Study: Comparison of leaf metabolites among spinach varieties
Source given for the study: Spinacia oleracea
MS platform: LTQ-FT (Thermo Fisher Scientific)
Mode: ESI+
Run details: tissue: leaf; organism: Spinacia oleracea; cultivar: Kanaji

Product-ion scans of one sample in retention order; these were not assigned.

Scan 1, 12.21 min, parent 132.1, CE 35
pic 86.3 intensité 100

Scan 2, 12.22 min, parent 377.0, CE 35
pic 309.0 intensité 100
pic 308.0 intensité 35

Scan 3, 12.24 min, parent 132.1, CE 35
pic 86.3 intensité 100

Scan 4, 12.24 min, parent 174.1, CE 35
pic 128.2 intensité 100
pic 156.1 intensité 65
pic 132.1 intensité 32
pic 157.1 intensité 30
pic 114.3 intensité 27
pic 165.1 intensité 27
pic 146.3 intensité 20
pic 153.0 intensité 19
pic 118.1 intensité 15
pic 130.2 intensité 10
pic 150.5 intensité 10
pic 159.2 intensité 9
pic 162.3 intensité 8
pic 165.9 intensité 8

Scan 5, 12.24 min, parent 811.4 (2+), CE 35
pic 736.8 intensité 100
pic 680.2 intensité 46
pic 737.4 intensité 29
pic 788.4 intensité 20
pic 722.8 intensité 18
pic 1165.5 intensité 18
pic 681.0 intensité 17
pic 666.2 intensité 16
pic 1164.5 intensité 9
pic 1222.6 intensité 9
pic 793.6 intensité 8
pic 728.1 intensité 7
pic 1066.5 intensité 6
pic 1166.6 intensité 5

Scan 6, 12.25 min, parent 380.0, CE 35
pic 311.9 intensité 100
pic 249.0 intensité 8
pic 310.0 intensité 4

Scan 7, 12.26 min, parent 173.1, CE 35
pic 155.2 intensité 100
pic 156.3 intensité 88
pic 132.2 intensité 73
pic 59.4 intensité 47
pic 131.2 intensité 42
pic 113.3 intensité 40
pic 130.2 intensité 39
pic 104.2 intensité 37
pic 117.1 intensité 31
pic 127.2 intensité 29
pic 145.2 intensité 26
pic 143.8 intensité 19
pic 152.3 intensité 18
pic 142.9 intensité 18

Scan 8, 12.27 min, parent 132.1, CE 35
pic 86.3 intensité 100

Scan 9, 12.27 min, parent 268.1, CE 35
pic 136.1 intensité 100

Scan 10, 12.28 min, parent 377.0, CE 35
pic 308.0 intensité 100
pic 309.1 intensité 91

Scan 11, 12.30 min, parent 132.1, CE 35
pic 86.3 intensité 100

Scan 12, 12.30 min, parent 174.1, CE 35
pic 156.1 intensité 100
pic 128.2 intensité 89
pic 132.3 intensité 39
pic 153.1 intensité 36
pic 157.1 intensité 29
pic 105.4 intensité 18
pic 114.4 intensité 17
pic 118.3 intensité 16
pic 145.2 intensité 16
pic 165.3 intensité 16
pic 164.6 intensité 15
pic 143.8 intensité 14
pic 146.2 intensité 13
pic 107.2 intensité 10

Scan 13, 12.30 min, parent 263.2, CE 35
pic 132.2 intensité 100
pic 217.0 intensité 77
pic 245.1 intensité 46
pic 254.0 intensité 23
pic 222.1 intensité 10
pic 235.0 intensité 9
pic 86.3 intensité 8
pic 150.3 intensité 8
pic 183.2 intensité 8
pic 207.3 intensité 7
pic 246.3 intensité 7
pic 203.5 intensité 5
pic 159.5 intensité 5
pic 182.1 intensité 5

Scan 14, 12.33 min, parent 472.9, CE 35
pic 341.2 intensité 100
pic 342.1 intensité 89
pic 344.1 intensité 72
pic 245.3 intensité 43
pic 178.3 intensité 39
pic 340.3 intensité 39
pic 454.8 intensité 36
pic 407.8 intensité 30
pic 358.9 intensité 29
pic 294.8 intensité 29
pic 455.5 intensité 23
pic 282.2 intensité 22
pic 426.9 intensité 21
pic 310.2 intensité 21

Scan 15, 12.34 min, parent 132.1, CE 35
pic 86.3 intensité 100

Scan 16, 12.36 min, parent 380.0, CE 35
pic 312.0 intensité 100
pic 311.2 intensité 15
pic 249.2 intensité 5
pic 310.1 intensité 3

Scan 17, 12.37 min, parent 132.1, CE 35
pic 86.3 intensité 100

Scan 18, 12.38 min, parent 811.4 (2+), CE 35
pic 736.7 intensité 100
pic 680.3 intensité 68
pic 737.4 intensité 30
pic 788.3 intensité 17
pic 1165.4 intensité 15
pic 723.1 intensité 15
pic 666.2 intensité 14
pic 1164.4 intensité 11
pic 789.0 intensité 8
pic 1222.5 intensité 7
pic 1066.4 intensité 6
pic 794.0 intensité 6
pic 793.3 intensité 5
pic 995.5 intensité 5

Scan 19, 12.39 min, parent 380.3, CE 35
pic 312.0 intensité 100
pic 249.1 intensité 17

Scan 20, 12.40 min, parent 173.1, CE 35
pic 155.2 intensité 100
pic 132.2 intensité 80
pic 156.2 intensité 56
pic 145.1 intensité 49
pic 104.2 intensité 48
pic 59.4 intensité 45
pic 164.3 intensité 40
pic 131.5 intensité 31
pic 130.3 intensité 29
pic 117.3 intensité 28
pic 115.2 intensité 26
pic 152.3 intensité 22
pic 143.6 intensité 21
pic 127.2 intensité 21

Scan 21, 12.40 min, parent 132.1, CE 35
pic 86.3 intensité 100

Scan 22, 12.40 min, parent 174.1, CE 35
pic 156.1 intensité 100
pic 128.2 intensité 81
pic 153.3 intensité 64
pic 114.2 intensité 48
pic 165.0 intensité 47
pic 132.1 intensité 46
pic 133.2 intensité 20
pic 146.1 intensité 19
pic 157.2 intensité 18
pic 145.2 intensité 15
pic 161.9 intensité 15
pic 118.3 intensité 12
pic 165.8 intensité 11
pic 162.8 intensité 11

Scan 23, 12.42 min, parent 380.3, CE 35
pic 311.9 intensité 100
pic 249.1 intensité 10

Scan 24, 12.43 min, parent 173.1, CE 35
pic 155.2 intensité 100
pic 132.3 intensité 66
pic 164.1 intensité 55
pic 145.2 intensité 51
pic 156.2 intensité 48
pic 152.4 intensité 43
pic 59.3 intensité 31
pic 104.2 intensité 30
pic 117.2 intensité 29
pic 127.2 intensité 29
pic 131.4 intensité 29
pic 130.4 intensité 23
pic 115.2 intensité 16
pic 141.2 intensité 15

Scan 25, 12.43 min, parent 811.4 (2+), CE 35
pic 736.8 intensité 100
pic 680.2 intensité 63
pic 737.5 intensité 31
pic 788.5 intensité 25
pic 722.9 intensité 24
pic 1165.5 intensité 22
pic 680.9 intensité 21
pic 666.2 intensité 15
pic 794.0 intensité 11
pic 1222.5 intensité 9
pic 1164.6 intensité 9
pic 728.0 intensité 8
pic 1066.5 intensité 8
pic 1166.5 intensité 6

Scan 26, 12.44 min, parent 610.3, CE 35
pic 448.2 intensité 100
pic 397.2 intensité 97
pic 449.2 intensité 89
pic 398.2 intensité 86
pic 578.3 intensité 36
pic 195.1 intensité 21
pic 577.3 intensité 15
pic 366.2 intensité 13
pic 436.2 intensité 13
pic 365.3 intensité 12
pic 368.0 intensité 11
pic 369.1 intensité 10
pic 437.2 intensité 10
pic 236.2 intensité 9

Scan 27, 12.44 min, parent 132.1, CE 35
pic 86.3 intensité 100

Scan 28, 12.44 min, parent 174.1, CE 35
pic 156.1 intensité 100
pic 153.3 intensité 85
pic 165.0 intensité 60
pic 114.2 intensité 59
pic 128.2 intensité 55
pic 146.1 intensité 29
pic 132.3 intensité 24
pic 162.4 intensité 20
pic 133.3 intensité 18
pic 150.9 intensité 17
pic 143.5 intensité 14
pic 118.2 intensité 14
pic 157.1 intensité 13
pic 138.2 intensité 12

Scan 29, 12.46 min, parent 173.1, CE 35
pic 155.1 intensité 100
pic 131.2 intensité 80
pic 132.2 intensité 68
pic 145.3 intensité 57
pic 156.1 intensité 50
pic 127.3 intensité 46
pic 117.2 intensité 43
pic 130.4 intensité 36
pic 143.0 intensité 28
pic 164.1 intensité 22
pic 69.4 intensité 20
pic 99.4 intensité 20
pic 115.2 intensité 19
pic 104.2 intensité 18

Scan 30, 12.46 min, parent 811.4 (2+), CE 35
pic 736.9 intensité 100
pic 680.4 intensité 60
pic 788.5 intensité 17
pic 1165.5 intensité 17
pic 722.8 intensité 14
pic 666.2 intensité 11
pic 793.6 intensité 7
pic 1222.6 intensité 7
pic 1066.5 intensité 7
pic 728.0 intensité 6
pic 1164.5 intensité 6
pic 1166.5 intensité 5
pic 723.6 intensité 4
pic 738.0 intensité 3
